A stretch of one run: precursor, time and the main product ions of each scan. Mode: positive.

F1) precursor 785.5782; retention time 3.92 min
dominant	785.5734
minor	184.0694	235.1313	363.3066	463.2155	653.5380	694.3821	700.4218	726.3941	727.4120

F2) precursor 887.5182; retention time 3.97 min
dominant	887.5063
major	185.0745
trace	361.2997	368.2673	424.2527	589.3154	805.3951	869.5268

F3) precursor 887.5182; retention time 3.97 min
dominant	419.1808	530.3544
major	100.0860	771.4520	867.8294

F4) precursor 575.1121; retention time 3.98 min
dominant	575.1046
trace	185.1275	239.0936	347.1948	540.3688

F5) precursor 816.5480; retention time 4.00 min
dominant	184.0741
major	89.0583	387.2000	816.5381
minor	517.2266
trace	131.1090	742.3606

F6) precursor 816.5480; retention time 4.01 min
dominant	184.0744	653.1683
major	349.2440
minor	737.5757	798.5599

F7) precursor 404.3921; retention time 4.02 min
dominant	323.1973
minor	119.0859	312.3190	404.3938
trace	91.0561	109.0627	139.1110	187.1485	296.3307	387.0964

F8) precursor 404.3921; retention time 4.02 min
dominant	323.1958
minor	404.3886
trace	139.0731	282.3096	295.2452	296.3312	323.2807	360.2359	387.3235

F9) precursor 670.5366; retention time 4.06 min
dominant	670.5399
major	133.0869	283.2634	341.3079
minor	458.9754	506.3857
trace	223.0618	446.1989	513.2941	529.3679

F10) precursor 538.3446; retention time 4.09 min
dominant	209.1157	281.1750
major	374.2128
minor	159.0761	250.1473	506.3557	521.3543
trace	278.2126	483.8811	538.3373

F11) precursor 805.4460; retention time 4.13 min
dominant	373.2102
minor	374.2113	455.2188	723.4333
trace	104.1074	227.1263	431.1513	465.2379	649.3936

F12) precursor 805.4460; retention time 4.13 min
dominant	455.1802	805.4429
major	373.2081
minor	185.0782

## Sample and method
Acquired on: 6560 Q-TOF LC/MS
Study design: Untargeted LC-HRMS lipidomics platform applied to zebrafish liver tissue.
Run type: pooled QC
Study: Lipidomics of zebrafish liver tissues
Keywords: lipidomics
Repository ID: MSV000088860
